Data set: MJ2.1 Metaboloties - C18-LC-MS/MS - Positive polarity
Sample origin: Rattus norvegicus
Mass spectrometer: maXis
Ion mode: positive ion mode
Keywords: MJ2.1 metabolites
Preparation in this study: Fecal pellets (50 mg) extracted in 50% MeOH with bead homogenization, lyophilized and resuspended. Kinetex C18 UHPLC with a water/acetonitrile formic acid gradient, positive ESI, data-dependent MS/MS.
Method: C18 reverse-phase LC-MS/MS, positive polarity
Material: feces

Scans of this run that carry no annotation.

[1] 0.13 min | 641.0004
172.095 17
305.112 18
308.016 20
318.945 17
393.979 19
408.372 19
416.845 20
444.753 22
464.339 27
511.342 22
514.869 22
519.011 19
519.996 19
531.902 19
543.186 19
549.403 23
582.011 27
602.019 100
603.018 47
610.873 20
624.033 20
637.987 22

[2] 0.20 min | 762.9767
181.026 14
229.061 17
477.986 15
519.998 21
540.012 17
579.953 19
602.020 45
622.023 16
623.018 15
644.006 20
657.956 14
668.735 14
677.960 77
678.958 27
693.964 19
695.971 57
696.975 15
721.955 37
722.981 27
723.961 16
739.969 100
740.974 22

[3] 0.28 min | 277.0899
84.083 17
98.976 24
110.058 10
112.076 15
127.038 10
141.084 10
144.980 10
150.034 9
150.094 10
156.104 11
158.010 9
158.925 10
159.075 11
191.022 10
193.023 9
197.029 12
198.112 19
207.021 9
234.997 10
244.123 13
262.130 19
277.089 100

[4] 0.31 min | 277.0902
82.065 15
84.082 35
104.041 14
114.090 19
123.021 16
130.087 20
145.015 14
161.026 25
163.027 14
168.099 14
175.042 16
179.118 18
186.114 15
193.031 14
198.113 21
215.038 15
216.123 26
234.129 14
244.120 14
262.133 19
274.121 14
277.089 100

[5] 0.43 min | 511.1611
136.073 5
192.030 4
206.047 6
235.101 6
242.976 5
250.977 7
265.027 5
267.008 5
268.886 5
276.274 5
285.951 5
288.171 5
349.107 5
350.122 6
362.968 5
370.847 4
402.974 5
435.132 5
481.158 5
509.043 5
509.141 13
511.163 100

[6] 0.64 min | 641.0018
204.975 12
232.996 13
267.967 15
300.997 13
302.942 12
317.987 13
337.091 17
351.962 14
366.423 14
397.133 14
454.008 12
476.928 11
485.301 16
520.886 12
523.448 14
539.996 19
555.126 13
562.005 16
602.017 100
603.029 27
622.030 17
637.269 15

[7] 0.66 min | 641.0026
208.041 36
241.976 27
249.025 31
285.074 29
295.187 31
303.029 27
363.055 25
381.703 30
394.321 37
405.953 27
424.425 34
466.501 26
471.219 32
488.451 39
510.035 28
518.003 31
548.788 26
582.023 38
602.018 100
603.033 36
619.966 33
639.007 35

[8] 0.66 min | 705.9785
84.959 10
141.098 11
186.964 10
268.967 10
307.081 12
500.200 12
516.665 10
519.013 10
532.117 12
551.031 10
582.018 19
593.969 10
602.024 100
603.024 19
605.039 13
615.732 11
622.018 34
629.299 10
638.996 11
644.008 21
685.981 18
705.980 77

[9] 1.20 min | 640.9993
269.934 15
310.995 15
337.212 13
353.871 15
393.972 14
394.968 14
415.989 18
438.948 14
457.977 13
480.234 14
481.913 13
516.340 13
518.030 17
519.994 13
522.693 13
572.565 13
582.018 27
602.024 100
603.021 24
604.022 14
619.966 18
622.026 19

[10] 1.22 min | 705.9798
84.957 23
247.068 11
256.016 11
291.070 12
336.952 12
516.914 11
518.515 12
540.994 12
582.005 20
582.268 13
591.651 12
602.022 67
603.033 14
603.695 11
604.026 12
610.420 11
622.023 30
644.016 62
645.007 14
659.977 15
689.004 14
705.979 100

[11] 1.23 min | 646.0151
194.925 7
263.059 6
332.837 9
337.204 6
435.427 7
446.772 6
450.815 8
456.124 7
461.080 7
482.777 6
518.094 6
519.906 6
526.523 6
526.993 7
545.932 7
563.746 9
591.815 6
602.021 6
617.969 9
622.015 12
626.509 6
644.005 100

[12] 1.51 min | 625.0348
125.991 1
245.935 1
269.935 1
287.948 2
289.944 2
290.925 2
331.954 2
351.961 1
393.970 4
413.976 2
415.971 3
455.987 3
475.992 4
477.988 6
478.989 2
540.005 13
541.007 3
558.017 5
559.018 2
622.029 100
623.031 33
625.035 1

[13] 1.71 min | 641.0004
156.986 13
266.937 12
267.974 16
277.942 16
326.150 13
398.834 14
444.057 16
452.788 13
459.979 13
479.458 13
520.001 20
529.437 15
540.000 23
562.008 13
581.841 16
590.925 15
602.020 100
602.625 13
603.023 31
604.025 13
622.797 15
637.969 19

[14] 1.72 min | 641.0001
125.993 17
175.123 20
224.981 19
254.860 17
300.894 16
360.178 20
364.834 19
393.950 16
428.880 18
455.984 16
469.752 17
479.001 20
487.932 17
505.022 16
538.006 17
540.006 19
541.990 20
560.832 20
561.998 22
583.491 17
602.021 100
640.998 17

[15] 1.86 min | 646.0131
212.953 9
237.901 7
274.957 8
341.250 9
356.193 7
362.960 8
429.000 10
458.079 8
463.478 9
478.123 7
483.704 7
484.531 7
489.308 8
514.764 12
518.787 8
535.926 8
543.046 8
574.474 7
603.216 7
609.419 8
622.028 11
644.008 100

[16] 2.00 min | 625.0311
245.936 1
269.937 2
287.948 1
289.944 2
331.952 3
351.958 2
353.954 1
373.963 1
393.969 4
413.976 3
415.971 2
455.986 3
457.983 1
475.991 4
477.989 6
478.989 2
540.006 17
541.007 4
558.014 5
559.018 2
622.028 100
623.031 37

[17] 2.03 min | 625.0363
125.991 1
269.937 1
289.942 2
290.927 1
331.952 2
351.959 2
393.970 4
413.976 2
415.973 2
455.986 3
456.987 1
457.981 2
475.993 3
477.989 6
478.987 2
540.004 15
541.008 3
558.015 5
559.018 2
622.028 100
623.031 30
625.032 1

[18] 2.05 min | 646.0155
167.031 6
281.954 7
284.953 6
319.041 6
351.966 6
365.187 6
379.930 7
395.146 7
412.775 5
454.503 8
471.996 6
474.526 7
489.326 5
492.868 6
509.088 6
587.196 7
593.989 5
594.231 9
606.081 6
624.028 8
644.009 100
646.023 11

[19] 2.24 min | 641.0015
188.012 24
248.056 23
313.954 27
331.211 22
336.941 23
352.966 23
373.989 21
380.950 25
407.208 27
432.524 23
457.964 33
481.529 33
485.012 22
488.561 24
496.100 23
499.866 25
523.170 23
546.094 24
559.416 26
582.057 22
602.022 100
603.017 32

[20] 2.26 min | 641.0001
296.201 14
335.195 15
353.964 14
371.969 12
372.023 19
372.111 15
416.956 12
421.419 13
451.778 13
465.440 13
496.419 13
513.903 14
517.996 16
522.002 13
537.987 15
540.002 20
562.016 25
565.002 13
582.012 20
602.021 100
604.024 14
622.022 16

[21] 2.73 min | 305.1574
91.067 9
101.056 16
109.030 13
115.050 9
137.003 11
139.084 9
153.045 11
174.130 9
179.966 10
186.049 12
210.139 9
212.944 10
219.054 11
219.970 10
222.131 10
225.012 10
226.005 10
228.184 11
236.939 11
239.053 12
247.966 11
305.157 100

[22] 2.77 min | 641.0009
169.139 12
283.117 12
317.990 10
351.966 10
373.078 11
379.980 11
406.253 10
434.146 10
463.371 11
464.870 10
476.972 10
495.046 10
536.270 10
540.006 12
541.997 10
560.272 10
580.685 10
582.018 11
602.021 100
603.023 13
617.969 10
619.932 12

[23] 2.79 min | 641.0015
138.054 12
158.932 11
175.990 11
245.922 11
295.691 12
309.955 11
313.194 18
319.989 12
329.000 12
409.035 13
414.214 13
430.912 12
436.967 13
453.988 15
508.415 14
518.001 19
538.944 16
561.996 14
582.011 24
583.027 12
602.023 100
603.021 24

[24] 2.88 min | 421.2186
84.961 8
86.097 8
87.048 8
117.962 7
142.007 7
168.979 7
179.033 7
229.167 7
252.030 7
263.963 7
283.104 10
297.158 7
313.203 14
337.196 8
347.030 7
357.205 10
371.295 7
375.213 9
383.274 7
398.981 8
403.208 20
421.219 100

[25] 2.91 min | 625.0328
125.992 1
245.936 2
287.947 1
289.943 2
290.926 1
331.954 3
351.960 2
353.955 1
393.970 4
413.976 4
415.972 3
455.987 3
457.982 1
475.991 5
477.988 6
478.989 2
540.005 17
541.006 4
558.016 6
559.017 2
622.028 100
623.031 38

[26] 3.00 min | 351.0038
85.029 7
115.958 6
128.089 8
143.027 6
162.097 5
166.064 6
167.070 6
172.096 11
186.921 5
203.035 6
209.103 6
214.895 6
217.104 5
242.845 6
253.003 7
263.140 6
282.973 6
285.067 6
294.002 6
302.942 7
318.175 5
349.183 100

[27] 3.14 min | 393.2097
84.080 17
86.098 16
98.974 15
114.063 20
118.981 16
120.083 17
136.082 29
148.091 15
176.914 15
191.972 15
199.107 15
216.087 37
217.088 18
240.086 15
245.938 15
246.150 16
285.168 16
300.104 17
347.194 17
373.956 16
385.218 17
393.209 100

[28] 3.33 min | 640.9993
124.075 11
187.955 10
189.050 11
217.137 11
290.010 11
317.944 11
328.135 14
370.040 12
373.958 14
395.411 11
429.461 15
436.967 11
444.003 12
479.228 11
484.010 11
532.241 11
551.212 12
582.016 18
602.018 100
603.027 29
633.815 11
637.970 11

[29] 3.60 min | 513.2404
71.914 6
112.997 8
123.082 7
132.100 7
132.995 6
172.097 57
173.102 6
186.113 100
187.116 9
194.077 15
212.104 6
268.115 86
269.119 14
288.937 6
302.890 6
340.003 6
340.289 7
398.723 6
417.003 7
435.862 7
444.484 6
505.152 7

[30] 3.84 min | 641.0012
86.101 16
171.118 13
188.012 14
235.116 12
261.125 13
277.187 13
320.132 12
325.113 14
358.023 12
366.438 14
397.152 14
435.012 14
467.523 15
506.726 13
518.001 19
555.140 15
562.009 13
582.007 18
585.366 16
602.019 100
603.019 18
637.960 20

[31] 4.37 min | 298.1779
81.057 34
124.078 44
126.089 46
130.923 33
137.079 32
148.075 40
152.070 46
164.070 43
166.084 56
178.085 38
179.091 40
180.103 60
211.121 48
212.130 60
213.141 63
225.140 81
227.153 35
267.151 48
271.141 39
272.153 38
273.155 46
285.161 100

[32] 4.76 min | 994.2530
201.839 14
373.235 100
374.238 27
379.275 11
439.202 10
490.857 10
506.950 13
533.439 13
541.259 10
544.061 12
561.510 14
575.127 13
582.114 12
631.645 11
644.008 99
747.567 11
754.306 12
755.612 10
764.228 12
781.822 12
806.377 10
896.301 11

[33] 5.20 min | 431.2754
87.044 15
97.098 14
147.116 23
159.119 26
163.842 20
185.142 14
187.116 17
191.933 14
197.135 21
204.145 18
217.163 18
241.157 14
255.206 14
261.129 14
270.891 15
313.212 14
353.254 15
355.257 15
369.069 14
377.087 15
393.847 14
431.274 100

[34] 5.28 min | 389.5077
107.087 60
119.087 45
123.078 60
133.107 42
143.087 39
145.101 62
147.116 86
149.024 47
159.117 38
161.098 45
163.113 48
173.096 53
175.111 66
186.101 45
187.110 46
199.112 39
199.149 59
229.155 54
315.188 39
369.242 100
370.242 62
373.262 39

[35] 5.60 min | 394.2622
77.038 48
79.054 43
81.073 54
117.070 69
119.083 52
120.092 41
143.087 42
155.091 44
159.116 45
161.130 51
162.137 45
175.149 50
197.133 57
215.184 100
216.184 54
225.166 42
243.212 45
275.201 95
276.202 65
328.272 60
357.275 62
358.277 50

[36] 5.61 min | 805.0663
161.132 9
201.165 5
215.179 5
257.225 4
321.257 5
339.266 4
355.265 6
357.278 68
358.280 23
359.283 5
413.263 34
414.270 8
415.281 100
416.284 19
431.246 17
432.247 5
433.280 5
449.256 39
450.257 12
769.506 6
787.514 7
788.526 5

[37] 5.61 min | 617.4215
202.085 39
313.146 15
315.168 52
316.165 17
327.166 31
331.952 21
357.280 63
393.973 31
411.200 24
413.251 19
413.975 18
415.974 24
431.208 23
433.289 27
447.222 18
449.258 57
450.257 16
455.989 20
475.995 22
477.987 33
540.005 100
558.012 34

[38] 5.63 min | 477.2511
95.088 7
109.102 6
159.115 9
170.970 5
215.178 5
227.191 5
313.106 6
357.283 6
359.288 6
395.228 10
413.239 18
414.243 8
425.264 6
431.245 73
432.249 16
433.247 8
434.256 5
449.255 100
450.258 25
451.273 5
461.259 6
467.272 6

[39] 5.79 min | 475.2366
165.066 13
165.094 10
174.965 11
185.130 11
190.183 15
211.025 13
223.172 12
331.211 12
334.112 12
357.278 17
413.247 11
415.274 18
416.287 17
429.231 19
430.234 20
431.238 16
446.776 11
447.239 100
448.245 14
449.254 24
465.258 10
466.256 14

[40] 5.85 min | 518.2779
221.195 9
262.057 7
288.134 8
343.155 7
357.286 8
395.221 18
396.237 9
411.128 7
413.233 71
414.237 12
415.240 11
431.245 100
432.247 17
433.252 11
449.257 81
450.257 27
467.267 61
468.275 10
477.250 20
495.262 12
496.263 14
506.243 8

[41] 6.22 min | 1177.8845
195.138 1
321.258 1
339.267 6
340.271 1
357.279 100
358.282 27
359.284 3
375.289 16
376.292 4
393.300 1
767.579 2
785.591 9
786.594 5
787.597 2

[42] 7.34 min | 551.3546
132.988 8
154.060 8
172.040 9
177.118 9
186.111 10
195.122 7
200.105 7
205.038 7
219.018 10
252.002 8
252.122 7
262.885 8
270.139 7
290.121 8
309.951 8
319.055 8
337.014 8
355.754 11
356.223 9
359.239 9
495.347 7
551.352 100

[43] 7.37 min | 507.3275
77.047 10
105.017 12
105.076 15
123.120 10
125.031 12
142.054 10
150.998 11
154.945 12
156.911 11
172.100 20
191.149 10
194.961 12
235.021 13
253.076 13
294.971 13
312.825 13
320.958 10
397.263 10
413.241 11
431.254 11
445.214 11
507.327 100

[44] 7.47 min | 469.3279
137.921 6
139.110 6
164.917 6
176.122 7
178.969 7
187.980 6
196.910 6
214.019 7
240.972 6
242.883 6
248.025 8
264.910 7
321.221 7
323.080 6
330.943 5
339.230 6
358.109 6
375.236 6
402.950 6
431.090 6
439.852 6
469.327 100

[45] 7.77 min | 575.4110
155.138 10
157.013 9
159.990 13
182.987 9
207.052 8
216.934 8
226.098 8
235.171 8
264.891 8
268.106 10
298.878 8
311.220 8
325.035 8
333.171 8
352.257 13
357.147 10
423.909 8
434.233 9
438.956 8
528.921 11
572.030 13
575.411 100

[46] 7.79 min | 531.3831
111.084 11
118.971 7
126.970 11
151.081 7
173.090 11
208.933 8
209.022 7
238.144 6
259.012 8
269.199 9
295.189 7
329.242 7
355.930 7
357.203 7
380.054 9
388.315 7
399.776 8
404.076 6
459.664 8
460.342 9
472.722 8
531.383 100

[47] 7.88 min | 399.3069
79.037 11
84.049 12
98.962 11
115.960 23
117.959 29
126.958 10
135.002 11
150.962 10
153.080 12
161.103 14
175.118 12
185.134 11
186.913 10
196.977 11
201.126 20
237.068 12
254.110 12
311.288 12
331.960 12
355.248 11
379.312 12
399.309 100

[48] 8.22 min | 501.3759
159.005 9
162.038 7
172.051 10
212.023 7
218.081 7
238.061 11
241.988 9
242.842 7
244.155 9
264.865 8
305.143 7
310.120 8
310.267 7
332.160 8
346.826 6
367.882 9
404.768 7
411.269 7
415.176 7
416.333 6
482.122 6
501.378 100

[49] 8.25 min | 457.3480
101.062 8
107.087 8
109.100 8
131.983 10
152.117 9
156.949 11
175.102 8
184.888 17
185.887 9
186.117 8
194.945 9
207.012 8
256.815 9
261.128 8
271.035 9
275.004 9
289.076 10
359.251 9
418.174 10
454.330 11
455.186 12
457.348 100

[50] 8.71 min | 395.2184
115.963 28
116.975 40
126.970 25
131.000 36
157.019 34
158.996 71
170.994 90
173.011 57
174.991 87
176.987 40
181.053 60
184.985 69
185.010 69
186.981 25
187.026 26
189.007 100
191.002 34
199.008 38
313.166 37
327.159 30
331.182 29
367.198 27

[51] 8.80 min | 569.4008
95.087 11
99.029 10
130.090 14
163.100 11
170.944 11
265.169 10
266.281 9
282.823 9
290.094 14
293.034 9
293.157 10
297.829 11
308.155 11
317.261 9
332.004 11
343.159 11
365.970 10
409.289 10
477.834 9
551.549 9
567.244 10
569.400 100

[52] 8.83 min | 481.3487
109.073 8
152.105 7
169.072 6
172.095 6
173.100 7
191.015 7
200.939 6
218.008 6
226.014 7
231.100 6
261.016 6
276.870 7
284.886 7
298.873 7
306.949 8
339.259 7
340.986 6
414.275 6
435.249 6
442.220 8
479.498 6
481.348 100

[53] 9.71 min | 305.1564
91.055 14
136.050 8
173.860 8
175.060 8
176.140 9
177.126 9
194.057 8
196.112 8
196.976 9
197.110 8
201.901 10
217.908 8
219.110 9
237.117 9
240.127 8
244.086 11
264.134 10
273.137 8
289.167 10
303.136 9
303.195 11
305.157 100

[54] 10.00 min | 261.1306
117.061 12
117.962 14
121.914 12
123.118 10
130.065 10
131.065 13
137.105 10
147.074 10
160.052 11
162.103 13
174.865 10
177.099 10
185.082 13
201.089 11
204.867 10
206.132 10
210.885 17
215.085 11
226.903 11
234.105 11
259.118 22
261.130 100

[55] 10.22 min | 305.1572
91.055 13
113.060 15
135.094 10
137.075 9
158.084 12
159.090 9
176.129 10
178.052 11
179.113 11
183.086 12
186.063 10
186.092 10
187.152 12
188.001 11
191.892 10
199.122 9
220.873 10
230.894 11
266.161 16
286.220 10
303.140 15
305.156 100

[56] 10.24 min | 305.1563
121.029 7
142.080 8
144.044 7
150.076 8
153.035 7
161.055 7
166.115 7
178.098 8
190.134 7
195.089 7
202.161 7
209.100 7
215.992 7
225.157 7
232.098 8
235.902 7
240.879 7
253.104 10
262.061 8
263.092 8
303.137 10
305.156 100

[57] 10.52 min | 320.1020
98.023 9
107.058 7
133.089 7
135.085 10
154.095 8
162.088 8
162.109 9
176.143 68
190.027 8
203.169 7
212.088 9
246.162 8
252.116 100
253.119 17
254.112 48
255.110 7
256.159 7
260.178 9
275.079 7
292.116 7
301.090 7
318.231 7

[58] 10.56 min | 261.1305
90.979 11
92.058 12
109.044 15
121.079 12
129.069 15
133.094 12
135.108 12
164.069 11
166.110 11
171.064 13
174.096 10
175.097 11
187.097 10
192.876 13
201.148 14
202.131 11
203.098 10
206.112 11
214.132 11
242.087 11
259.117 23
261.129 100

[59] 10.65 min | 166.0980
83.061 8
84.046 5
94.060 5
95.052 7
100.115 5
103.051 5
107.059 9
109.040 4
110.070 4
123.084 11
123.889 5
123.944 4
124.050 4
124.088 100
125.089 18
127.056 4
131.056 4
135.101 5
139.105 4
147.088 4
148.088 4
150.070 5

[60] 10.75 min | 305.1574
92.909 10
108.926 17
109.068 13
111.057 17
113.061 30
119.088 11
120.928 10
135.117 13
136.938 13
147.081 12
178.927 14
188.138 10
208.979 10
218.131 14
234.135 12
245.008 11
247.137 12
260.204 11
270.188 12
287.109 14
303.141 43
305.157 100
